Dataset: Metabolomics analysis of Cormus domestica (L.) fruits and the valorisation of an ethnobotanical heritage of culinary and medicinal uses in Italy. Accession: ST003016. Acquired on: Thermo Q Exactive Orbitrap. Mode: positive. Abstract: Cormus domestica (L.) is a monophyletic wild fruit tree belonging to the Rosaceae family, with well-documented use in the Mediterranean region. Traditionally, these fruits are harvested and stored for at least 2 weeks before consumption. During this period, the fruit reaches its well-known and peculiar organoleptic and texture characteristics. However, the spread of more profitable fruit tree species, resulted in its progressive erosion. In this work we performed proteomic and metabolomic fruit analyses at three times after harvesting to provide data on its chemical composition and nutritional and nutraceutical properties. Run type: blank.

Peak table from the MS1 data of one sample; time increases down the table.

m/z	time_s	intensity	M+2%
409.256	656	2.8e5	-
553.459	656	2.5e5	-
186.118	657	3.0e5	-
138.055	657	2.5e5	-
408.347	657	1.2e6	-
107.049	657	4.8e5	-
429.276	657	1.8e6	-
327.220	658	1.5e6	-
625.587	658	1.3e6	-
436.378	658	8.8e5	-
341.200	658	7.2e5	-
373.227	658	4.4e5	-
383.214	658	4.3e5	-
363.182	658	4.1e5	-
481.350	658	3.9e5	-
385.210	658	3.5e5	-
343.269	658	3.5e5	-
332.271	658	3.2e5	-
420.347	658	3.0e5	-
363.287	658	2.9e5	-
350.303	658	5.1e5	-
391.318	658	3.4e5	-
142.084	658	2.9e5	-
106.040	658	2.6e5	-
162.991	659	9.4e5	-
520.581	659	4.6e5	-
389.303	659	3.1e5	-
141.958	659	1.2e6	-
74.068	659	4.6e5	-
182.041	659	3.0e5	-
521.381	659	3.0e5	-
172.094	659	2.8e5	-
211.130	659	2.8e5	-
165.988	659	2.7e5	-
437.382	659	2.7e5	-
508.581	659	1.5e6	-
149.006	659	7.2e5	-
310.310	659	4.8e5	-
168.919	659	2.5e5	-
210.936	659	2.5e5	-
284.295	660	1.8e6	-
332.292	660	4.1e5	-
169.083	660	3.5e5	-
424.303	660	9.8e5	-
449.360	660	3.5e5	-
231.084	660	2.5e5	-
162.991	660	8.5e5	-
297.167	660	3.3e5	-
199.169	660	2.9e5	-
278.970	660	2.8e5	-
238.907	660	2.8e5	-
168.947	660	2.6e5	-
321.210	661	1.3e6	-
337.259	661	4.1e5	-
411.287	661	4.1e5	-
239.089	661	3.3e5	-
338.231	661	3.2e5	-
176.988	661	2.7e5	-
353.236	661	1.8e6	-
367.215	661	1.5e6	-
327.227	661	9.4e5	-
395.214	661	8.7e5	-
389.197	661	7.5e5	-
377.202	661	6.7e5	-
345.176	661	6.6e5	-
347.173	661	4.4e5	-
457.184	661	4.3e5	-
183.102	661	3.4e5	-
379.199	661	3.3e5	-
230.966	661	2.6e5	-
331.217	661	2.6e5	-
389.397	661	2.6e5	-
640.587	661	7.3e5	-
546.487	661	6.1e5	-
135.003	661	3.3e5	-
333.048	661	2.8e5	-
84.081	661	2.7e5	-
819.517	662	1.5e6	-
89.282	662	1.2e6	-
410.258	662	1.2e6	-
798.587	662	1.2e6	-
520.435	662	7.8e5	-
691.418	662	6.6e5	-
89.393	662	6.6e5	-
492.404	662	6.0e5	-
116.990	662	4.8e5	-
159.016	662	3.5e5	-
117.147	662	2.6e5	-
167.033	662	2.3e6	-
499.203	662	2.2e6	62
121.028	662	2.2e6	-
549.241	662	2.0e6	-
113.132	662	1.9e6	-
507.262	662	1.7e6	-
103.315	662	1.5e6	-
478.388	662	1.4e6	-
89.280	662	1.3e6	-
491.285	662	1.2e6	-
71.086	662	1.2e6	-
491.209	662	1.1e6	-
466.352	662	9.7e5	-
503.199	662	9.1e5	-
543.224	662	8.4e5	-
89.391	662	7.0e5	-
492.288	662	6.8e5	-
493.210	662	6.2e5	-
490.212	662	5.0e5	-
97.820	662	4.8e5	-
128.070	662	3.2e5	-
476.373	662	2.8e5	-
459.258	662	1.2e6	-
143.070	662	8.8e5	-
261.148	662	7.3e5	-
593.330	662	2.8e5	-
400.273	662	1.5e6	-
87.061	662	1.2e6	-
93.055	662	1.1e6	-
87.063	662	9.9e5	-
487.293	662	6.9e5	-
799.548	662	6.4e5	-
87.173	662	5.8e5	-
100.773	662	5.6e5	-
87.174	662	5.4e5	-
400.342	663	2.2e6	-
129.055	663	2.0e6	-
479.234	663	1.8e6	-
402.358	663	1.8e6	-
147.065	663	1.5e6	-
101.060	663	1.5e6	-
439.290	663	1.5e6	-
529.272	663	1.2e6	-
390.289	663	1.2e6	-
273.206	663	1.1e6	-
71.084	663	8.1e5	-
523.256	663	7.6e5	-
84.843	663	7.5e5	-
471.240	663	7.4e5	-
444.405	663	7.4e5	-
115.075	663	6.7e5	-
471.317	663	5.5e5	-
87.083	663	4.1e5	-
597.260	663	3.6e5	-
155.106	663	3.3e5	-
98.323	663	1.4e6	-
175.096	663	1.2e6	-
483.230	663	8.0e5	-
84.844	663	6.8e5	-
671.449	663	5.3e5	-
446.384	663	4.6e5	-
241.179	663	4.2e5	-
103.075	663	2.9e5	-
152.046	663	3.6e5	-
216.999	663	3.1e5	-
359.315	664	4.6e5	-
427.318	664	5.8e5	-
109.101	664	3.0e5	-
443.267	665	3.6e5	-
333.048	665	2.6e5	-
193.056	665	2.6e5	-
132.102	665	2.6e5	-
104.107	665	2.5e5	-
141.958	665	1.1e6	-
90.978	665	3.7e5	-
770.851	665	3.2e5	-
199.169	665	2.6e5	-
162.991	665	9.2e5	-
548.612	665	8.0e5	-
209.033	665	3.7e5	-
165.988	665	2.8e5	-
149.007	666	7.2e5	-
536.612	666	2.2e6	-
338.341	666	1.4e6	-
360.323	666	8.7e5	-
481.283	666	7.4e5	-
487.245	666	1.3e6	-
861.548	666	1.2e6	-
841.579	666	1.2e6	-
539.259	666	1.0e6	-
494.347	666	5.7e5	-
508.363	666	5.5e5	-
239.055	666	4.3e5	-
407.313	666	3.4e5	-
83.010	666	2.5e5	-
185.078	666	2.5e5	-
207.028	667	5.4e5	-
391.317	667	3.4e5	-
338.284	667	1.3e6	-
379.245	667	2.5e5	-
393.333	667	2.9e5	-
638.608	667	2.9e5	-
325.271	667	2.9e5	-
668.618	668	9.1e5	-
317.245	668	8.2e5	-
87.083	668	3.7e5	-
362.240	668	2.8e5	-
94.065	668	2.5e5	-
183.100	668	2.9e5	-
202.180	668	2.5e5	-
231.084	668	2.5e5	-
281.136	668	2.4e5	-
74.097	668	2.5e5	-
255.232	668	2.5e5	-
427.281	668	3.0e5	-
184.977	668	2.5e5	-
519.365	669	6.5e5	-
397.329	669	4.3e5	-
353.302	669	4.0e5	-
141.091	669	2.9e5	-
172.094	669	2.6e5	-
476.907	669	2.5e5	-
149.018	669	6.0e5	-
155.107	669	2.9e5	-
386.339	669	2.8e5	-
97.028	669	2.8e5	-
206.071	669	2.7e5	-
187.094	669	2.6e5	-
128.989	669	2.5e5	-
493.386	670	4.5e5	-
679.548	670	3.7e5	-
551.391	670	3.4e5	-
225.146	670	2.9e5	-
141.958	670	1.1e6	-
537.376	670	6.9e5	-
162.950	670	2.7e5	-
149.972	670	2.7e5	-
88.952	670	2.5e5	-
405.243	670	5.9e5	-
214.917	670	3.0e5	-
89.961	671	2.6e5	-
539.391	671	6.1e5	-
383.399	672	8.1e5	-
94.065	672	2.4e5	-
564.644	672	3.2e5	-
141.958	672	9.5e5	-
563.391	672	7.8e5	-
116.981	672	5.4e5	-
393.332	673	3.9e5	-
125.107	673	2.6e5	-
257.136	673	2.6e5	-
249.109	673	2.7e5	-
442.846	673	2.6e5	-
99.044	673	2.5e5	-
174.185	673	2.5e5	-
141.958	673	1.0e6	-
565.407	674	9.6e5	-
255.149	674	2.9e5	-
764.833	674	2.8e5	-
165.088	674	2.6e5	-
812.608	674	3.5e5	-
696.650	674	3.4e5	-
218.920	674	2.6e5	-
186.045	674	2.7e5	-
219.026	674	2.5e5	-
350.342	674	1.4e6	-
372.322	674	1.1e6	-
167.988	674	2.6e5	-
132.102	675	2.8e5	-
312.326	675	2.0e6	-
334.308	675	1.9e6	-
457.271	675	2.0e6	-
141.958	675	1.2e6	-
831.574	675	8.0e5	-
578.660	675	7.6e5	-
811.606	675	5.8e5	-
509.285	675	5.8e5	-
860.608	675	4.2e5	-
297.240	675	3.1e5	-
478.389	676	1.9e6	-
464.373	676	1.7e6	-
397.331	676	1.1e6	-
492.404	676	6.0e5	-
456.404	676	3.0e5	-
149.023	676	2.0e6	-
553.407	676	1.3e6	-
355.252	676	1.1e6	-
162.992	676	9.0e5	-
369.231	676	4.1e5	-
109.101	676	3.0e5	-
391.213	676	3.0e5	-
199.169	676	2.7e5	-
407.313	676	3.1e5	-
859.605	677	6.2e5	-
503.267	677	3.5e5	-
479.392	677	7.9e5	-
497.396	677	2.5e5	-
465.377	678	5.4e5	-
249.045	678	3.6e5	-
94.065	678	2.6e5	-
517.371	678	2.8e5	-
165.988	678	2.8e5	-
152.008	678	2.8e5	-
421.330	678	4.9e5	-
579.423	679	2.2e6	-
376.297	679	8.8e5	-
383.399	679	6.2e5	-
422.294	679	4.5e5	-
778.632	679	2.8e5	-
299.146	679	2.5e5	-
389.397	679	2.9e5	-
838.837	679	2.7e5	-
125.096	679	2.6e5	-
493.349	680	5.9e5	-
141.091	680	3.2e5	-
155.001	680	2.7e5	-
165.088	680	2.6e5	-
89.961	680	2.7e5	-
141.958	680	1.1e6	-
103.075	680	2.5e5	-
433.330	681	8.2e5	-
297.279	681	6.3e5	-
319.260	681	4.5e5	-
74.097	681	3.8e5	-
135.992	681	2.6e5	-
409.328	681	8.5e5	-
245.050	681	2.9e5	-
162.992	681	9.0e5	-
199.058	681	2.5e5	-
265.141	682	2.8e5	-
269.172	682	3.4e5	-
138.989	682	3.0e5	-
167.988	682	2.5e5	-
334.915	682	3.3e5	-
149.023	683	1.6e6	-
219.026	683	2.5e5	-
379.245	683	3.3e5	-
157.002	683	3.0e5	-
249.109	683	2.8e5	-
228.956	683	2.8e5	-
128.070	683	2.7e5	-
262.916	683	2.6e5	-
366.373	683	7.9e5	-
388.355	683	5.8e5	-
298.200	684	3.4e5	-
167.034	684	7.6e5	-
256.263	684	3.2e5	-
325.271	684	2.6e5	-
83.010	684	2.5e5	-
186.045	684	3.4e5	-
838.837	684	2.9e5	-
149.972	684	2.7e5	-
780.634	685	3.5e5	-
139.063	685	2.9e5	-
97.028	685	2.8e5	-
132.102	685	2.8e5	-
168.919	685	2.5e5	-
149.023	685	1.8e6	-
141.958	685	1.1e6	-
104.070	685	3.0e5	-
278.893	685	2.6e5	-
271.151	685	3.2e5	-
231.084	685	2.6e5	-
305.245	685	2.5e5	-
565.407	686	3.2e5	-
437.346	686	2.7e5	-
160.990	686	2.5e5	-
575.412	686	2.8e5	-
130.055	686	2.6e5	-
385.307	686	4.5e5	-
206.071	686	2.7e5	-
202.946	686	2.5e5	-
128.070	687	3.0e5	-
167.068	687	2.8e5	-
227.089	687	2.9e5	-
199.057	687	2.5e5	-
159.967	687	2.5e5	-
299.146	687	3.0e5	-
116.972	687	2.8e5	-
161.056	687	2.7e5	-
128.989	687	2.7e5	-
440.869	687	3.3e5	-
165.987	687	2.9e5	-
245.050	687	2.7e5	-
395.277	687	2.7e5	-
517.370	687	2.7e5	-
584.838	687	2.5e5	-
179.068	687	2.5e5	-
622.841	688	2.7e5	-
285.131	688	2.5e5	-
167.988	688	2.9e5	-
99.044	688	2.5e5	-
155.001	688	2.8e5	-
162.950	688	2.7e5	-
305.245	688	2.5e5	-
142.084	689	3.9e5	-
94.065	689	3.1e5	-
262.916	689	2.9e5	-
179.104	689	2.5e5	-
421.329	689	4.4e5	-
174.983	689	2.8e5	-
444.404	689	2.0e6	-
472.436	689	1.4e6	-
162.992	689	9.9e5	-
517.347	689	7.3e5	-
488.431	689	7.3e5	-
875.730	689	7.2e5	-
511.330	689	6.1e5	-
486.451	689	5.6e5	-
839.636	689	5.2e5	-
153.052	689	3.8e5	-
256.263	689	3.0e5	-
